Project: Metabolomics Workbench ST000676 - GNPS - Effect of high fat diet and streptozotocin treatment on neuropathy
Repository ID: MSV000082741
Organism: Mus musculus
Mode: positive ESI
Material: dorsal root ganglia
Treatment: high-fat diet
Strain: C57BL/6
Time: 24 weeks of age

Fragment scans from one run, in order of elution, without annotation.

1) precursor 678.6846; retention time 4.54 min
m/z;Intensity
304.3085;3.8
305.3125;3.7
322.3188;10.5
323.3222;7.7
324.3253;4.0
338.3406;32.6
339.3459;90.9
340.3491;94.1
341.3507;38.5
678.6873;100.0

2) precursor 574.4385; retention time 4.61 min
m/z;Intensity
102.1282;38.5
149.0229;2.1
205.0840;1.5
279.1584;4.0
361.1909;4.3
417.2553;4.1
473.3187;11.6
574.4371;100.0

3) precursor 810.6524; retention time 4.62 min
m/z;Intensity
338.3779;5.8
361.1927;14.8
417.2549;28.4
473.3177;100.0
810.6537;49.3

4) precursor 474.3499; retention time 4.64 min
m/z;Intensity
249.0667;14.8
250.0706;12.0
305.1307;18.9
306.1338;29.9
361.1925;43.5
362.1960;100.0
417.2522;15.3
418.2583;75.6

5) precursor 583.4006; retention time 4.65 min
m/z;Intensity
70.0642;4.9
111.0914;100.0
270.3137;31.9
271.3149;34.2
272.3190;20.3
473.3164;4.9
583.4034;88.8

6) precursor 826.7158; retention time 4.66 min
m/z;Intensity
354.4083;100.0
362.2756;3.2
391.2794;5.0
419.3116;3.0
419.3221;3.6
808.5526;4.0
826.7222;67.9

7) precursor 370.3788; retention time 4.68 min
m/z;Intensity
59.0631;53.6
282.3148;6.7
312.3275;34.9
335.3313;1.9
352.3505;4.0
352.3887;2.3
352.4119;1.6
353.3427;5.9
370.3817;100.0

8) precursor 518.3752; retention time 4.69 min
m/z;Intensity
159.0658;2.7
249.0654;5.9
305.1295;12.7
360.3329;9.6
361.1927;39.9
381.3148;4.6
417.2516;32.7
458.2909;3.1
473.3181;76.8
473.3589;2.6
518.3774;100.0

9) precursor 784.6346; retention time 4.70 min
m/z;Intensity
361.1923;19.6
417.2577;35.4
473.3165;100.0
784.6261;91.7

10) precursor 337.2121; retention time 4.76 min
m/z;Intensity
57.0715;3.8
59.0631;100.0
71.0877;4.0
109.1009;4.1
123.1162;3.1
267.2653;4.0
279.0918;6.3
319.3390;4.2
337.2144;57.7

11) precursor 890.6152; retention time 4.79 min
m/z;Intensity
270.3148;75.4
705.6339;2.8
828.7542;2.6
873.5144;2.7
890.6216;100.0

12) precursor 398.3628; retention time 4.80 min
m/z;Intensity
59.0641;2.7
83.0482;2.0
254.2872;3.1
280.3024;3.2
282.3151;29.4
284.2935;2.6
298.3177;4.0
312.3401;2.3
324.3276;5.3
338.2187;1.9
338.3313;8.0
338.3456;4.7
339.3540;2.4
342.3347;51.1
352.3503;3.1
352.3835;2.4
366.3683;2.2
366.3857;8.1
380.3829;2.8
380.3996;3.0
381.3479;2.5
381.3738;16.4
398.3667;100.0

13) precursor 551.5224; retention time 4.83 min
m/z;Intensity
58.0694;36.1
59.0651;14.3
140.1411;100.0
141.1513;10.0
271.3132;12.4
425.8752;11.0
459.3287;13.3
459.3457;18.0
491.1721;8.8
491.2659;20.6
494.9368;40.3
495.4420;70.9
495.4574;49.2
533.5099;9.2

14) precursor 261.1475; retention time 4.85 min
m/z;Intensity
98.9756;100.0
99.9768;38.1
140.0011;13.5
141.0091;4.5
159.0365;19.2
160.0002;36.2
160.0366;24.1
179.0648;15.3
200.0298;5.4
226.1438;28.7
244.1194;23.8

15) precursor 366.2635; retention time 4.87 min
m/z;Intensity
88.1133;100.0
279.0940;3.2
280.3004;3.6
284.2968;4.1
366.2649;30.7

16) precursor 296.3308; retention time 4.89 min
m/z;Intensity
121.0293;3.4
149.0229;100.0
205.0851;14.3
279.1577;17.2
296.3305;22.7

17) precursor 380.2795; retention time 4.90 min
m/z;Intensity
102.1291;100.0
251.0468;3.4
279.1538;6.4
338.9836;3.1
380.2811;25.4

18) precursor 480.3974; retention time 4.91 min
m/z;Intensity
59.0630;9.1
88.1121;26.2
89.1157;10.9
167.9961;10.7
339.2773;11.9
439.3519;100.0
445.3552;5.2
445.3807;14.2
462.2711;19.2
462.3842;3.2
462.4100;7.5
463.3776;9.1
463.3996;5.3
463.5018;3.2
480.3997;83.7

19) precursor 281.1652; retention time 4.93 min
m/z;Intensity
121.0285;3.3
122.0310;3.3
149.0228;54.7
150.0264;77.9
151.0281;100.0
205.0852;3.2
206.0912;5.2
207.0905;13.0
281.1661;22.9

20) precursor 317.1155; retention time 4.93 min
m/z;Intensity
88.1095;2.6
98.9753;2.7
102.0903;5.5
135.1159;3.2
156.0687;4.3
256.9659;22.3
258.2506;9.9
276.0615;1.1
282.2126;2.3
300.2858;7.1
317.1137;100.0

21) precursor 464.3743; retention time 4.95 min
m/z;Intensity
74.0978;18.8
88.1155;2.2
149.0237;5.0
149.0287;2.0
171.1364;1.3
275.1757;1.7
282.3274;3.4
343.0182;1.8
406.3607;1.0
406.3784;5.0
406.3974;1.0
417.3302;0.7
419.3062;2.7
422.2695;2.0
423.3309;2.1
423.3843;19.7
423.4064;3.4
431.0829;2.1
446.3913;9.2
447.0991;1.4
447.3903;8.8
464.3767;100.0

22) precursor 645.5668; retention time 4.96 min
m/z;Intensity
88.1141;6.2
105.0735;3.2
366.3844;12.4
366.4138;4.7
367.3811;3.6
367.4157;4.7
484.3811;2.7
582.4722;4.5
583.8304;6.0
585.3009;42.7
627.4118;6.2
628.4196;61.3
628.5012;7.8
645.5759;100.0

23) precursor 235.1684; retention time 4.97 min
m/z;Intensity
57.0732;7.9
91.0553;1.0
179.1075;22.3
218.1176;4.8
235.1685;100.0

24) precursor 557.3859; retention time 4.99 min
m/z;Intensity
71.0619;11.2
219.0857;1.2
279.1516;1.4
283.2549;8.5
283.2687;5.7
284.2566;1.4
366.4117;14.5
371.2215;4.9
498.2948;1.9
557.3923;100.0

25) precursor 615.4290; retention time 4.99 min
m/z;Intensity
87.0552;16.2
129.1017;37.2
564.3394;5.0
598.4173;3.4
615.4285;100.0

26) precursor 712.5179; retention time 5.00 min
m/z;Intensity
59.0632;2.0
88.1130;9.2
322.3468;12.4
537.3385;2.4
571.3807;5.6
625.4222;1.3
630.4374;6.5
652.4136;5.5
652.4551;0.7
712.5131;100.0

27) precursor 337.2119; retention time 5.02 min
m/z;Intensity
59.0628;100.0
71.0875;3.4
81.0695;3.0
85.1033;4.2
95.0865;4.2
109.1022;3.4
267.2705;3.1
279.0945;5.0
319.3249;5.3
337.2144;51.3

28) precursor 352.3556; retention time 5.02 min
m/z;Intensity
69.0701;0.6
72.0476;0.8
74.0979;15.0
135.1142;0.5
180.0955;0.9
270.2928;2.3
279.0946;1.4
279.1507;1.9
282.1762;0.7
310.1778;0.7
310.3046;0.7
335.3345;0.9
352.3588;100.0

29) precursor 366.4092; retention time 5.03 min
m/z;Intensity
88.1132;100.0
284.3302;8.2
366.4097;40.3

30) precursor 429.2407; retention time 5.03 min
m/z;Intensity
59.0619;3.5
88.1143;2.0
102.1323;0.8
219.0813;1.5
295.1476;0.9
383.3348;2.7
411.3704;1.0
412.3838;4.1
429.2421;100.0

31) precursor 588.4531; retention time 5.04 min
m/z;Intensity
88.1190;2.4
102.1282;14.7
310.3164;2.2
310.3319;3.3
310.3441;6.6
310.3591;8.9
406.4072;2.5
425.4065;9.1
425.4314;3.9
459.3417;2.0
470.2893;5.5
487.3215;2.8
545.3572;19.1
553.4709;5.9
571.3784;3.0
588.4512;100.0

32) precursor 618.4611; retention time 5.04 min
m/z;Intensity
88.1190;3.2
132.1372;40.8
277.2191;8.5
339.3920;3.1
340.3290;25.2
340.3456;3.1
340.3685;12.6
340.3889;29.9
427.3871;10.6
560.4684;16.1
583.4302;4.1
601.4088;16.7
618.4602;100.0

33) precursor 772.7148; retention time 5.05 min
m/z;Intensity
270.3136;4.7
382.4412;100.0
713.4644;4.8
772.7242;10.6

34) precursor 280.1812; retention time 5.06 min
m/z;Intensity
121.0267;4.7
122.0311;3.5
149.0228;100.0
150.0258;99.1
205.0852;6.5
206.0893;17.4

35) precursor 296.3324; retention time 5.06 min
m/z;Intensity
121.0286;3.2
149.0226;100.0
205.0853;16.3
279.1583;17.4
296.3296;32.5

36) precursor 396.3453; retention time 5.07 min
m/z;Intensity
59.0620;73.9
83.0914;4.1
88.1110;6.4
118.0876;3.7
118.1185;14.7
254.2850;100.0
267.2748;3.7
282.3147;30.4
322.3201;4.1
326.3312;12.2
336.3133;8.3
336.3399;6.2
338.3331;62.3
361.3339;8.6
366.3887;13.0
378.3725;13.2
378.4155;32.9
379.3439;72.6

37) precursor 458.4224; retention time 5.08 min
m/z;Intensity
59.0587;10.7
88.1096;19.3
111.0432;4.9
111.0482;3.3
127.1054;3.5
129.0518;7.9
147.0804;3.8
156.1338;9.7
165.0947;8.0
166.0963;6.0
171.0971;3.9
174.1520;19.5
199.1056;8.8
247.2035;7.3
315.1746;45.5
325.3046;26.6
346.9500;22.3
397.2947;9.3
398.2955;31.0
416.3517;6.3
423.3817;59.1
440.4195;9.8
441.3159;35.9
441.3622;13.1
441.3904;100.0

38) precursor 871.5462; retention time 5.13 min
m/z;Intensity
104.1050;2.2
184.0681;1.8
356.3918;2.7
385.2735;47.7
389.3041;56.2
389.3351;1.7
510.2730;2.9
685.6230;2.3
686.6027;2.3
686.6323;4.5
697.5052;9.1
697.5372;11.4
699.5246;9.9
707.3123;2.3
708.3074;8.4
811.4561;41.6
835.5352;6.2
853.5354;5.5
854.5665;2.5
871.5383;100.0

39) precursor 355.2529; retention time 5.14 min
m/z;Intensity
69.0725;3.3
269.3039;4.1
296.3365;5.1
297.1854;5.1
303.3013;5.5
312.3625;10.4
313.3291;4.9
321.3181;6.4
338.3442;100.0

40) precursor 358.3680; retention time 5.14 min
m/z;Intensity
254.2865;5.8
256.2983;11.4
256.9655;3.9
272.2931;13.2
338.3748;5.2
340.3836;100.0
341.0917;24.5
341.3598;9.9

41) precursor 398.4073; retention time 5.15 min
m/z;Intensity
57.0740;5.5
58.0667;5.5
59.0640;59.2
72.0835;4.1
143.0974;5.8
163.1458;12.3
173.0327;9.5
195.1648;3.4
298.3154;8.3
324.3369;17.4
324.3624;8.7
338.3383;24.4
338.3694;39.9
340.3594;44.4
342.3352;22.3
342.3729;13.4
363.3749;50.5
366.3765;80.7
380.3564;9.4
380.3858;49.3
380.4235;100.0
381.3370;16.5
381.3690;81.3
381.3898;41.0

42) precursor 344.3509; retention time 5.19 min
m/z;Intensity
88.1129;3.0
98.9860;6.1
215.0218;3.9
282.3162;13.7
302.1529;3.2
303.1499;7.6
327.0102;10.7
327.0786;100.0
327.2078;4.6
327.3401;8.2
344.3535;82.6

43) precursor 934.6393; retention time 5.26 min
m/z;Intensity
415.1761;5.5
471.2405;5.2
527.2990;8.4
563.2274;2.9
581.2406;6.2
583.3619;2.3
619.2947;3.5
637.3007;9.1
639.4253;1.6
675.3574;4.8
693.3638;12.8
731.4146;8.2
749.4258;24.8
787.4791;1.5
805.4850;7.0
843.5424;1.4
861.5301;1.0
861.5640;1.5
899.5812;1.1
934.6406;100.0

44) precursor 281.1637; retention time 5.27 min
m/z;Intensity
121.0293;4.0
123.0331;3.0
149.0227;54.5
150.0265;81.5
151.0280;100.0
205.0870;3.5
206.0901;10.3
207.0915;19.3
281.1668;28.3

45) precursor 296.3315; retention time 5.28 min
m/z;Intensity
149.0235;100.0
205.0860;18.5
279.1598;19.3
296.3313;30.2

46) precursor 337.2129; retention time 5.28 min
m/z;Intensity
59.0625;100.0
337.2105;67.4

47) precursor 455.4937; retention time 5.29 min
m/z;Intensity
88.1140;22.4
284.2918;4.5
368.3911;100.0
413.2632;16.0
414.2697;94.8
420.4199;3.6
437.4116;10.3
438.4452;7.4
455.4912;34.6

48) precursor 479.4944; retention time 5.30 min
m/z;Intensity
58.0665;2.3
88.1129;12.7
89.1153;3.0
140.1420;5.5
421.4215;0.9
438.3279;1.5
479.4928;100.0

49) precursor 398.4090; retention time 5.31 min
m/z;Intensity
59.0629;38.9
324.3662;4.3
338.3743;5.3
340.3568;70.0
363.3623;3.0
380.4220;100.0
380.4597;3.3
381.3817;3.1

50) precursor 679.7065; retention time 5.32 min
m/z;Intensity
184.0739;3.7
340.3581;100.0
679.7095;24.8

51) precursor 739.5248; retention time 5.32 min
m/z;Intensity
162.9549;0.9
312.3663;2.7
340.3490;0.6
340.3635;0.9
413.2708;1.6
549.4772;2.2
550.4905;13.5
556.4440;2.2
556.4727;1.5
556.5184;3.7
624.5098;1.2
680.4401;14.0
680.4683;7.2
722.4937;0.8
722.5344;1.9
739.5154;100.0
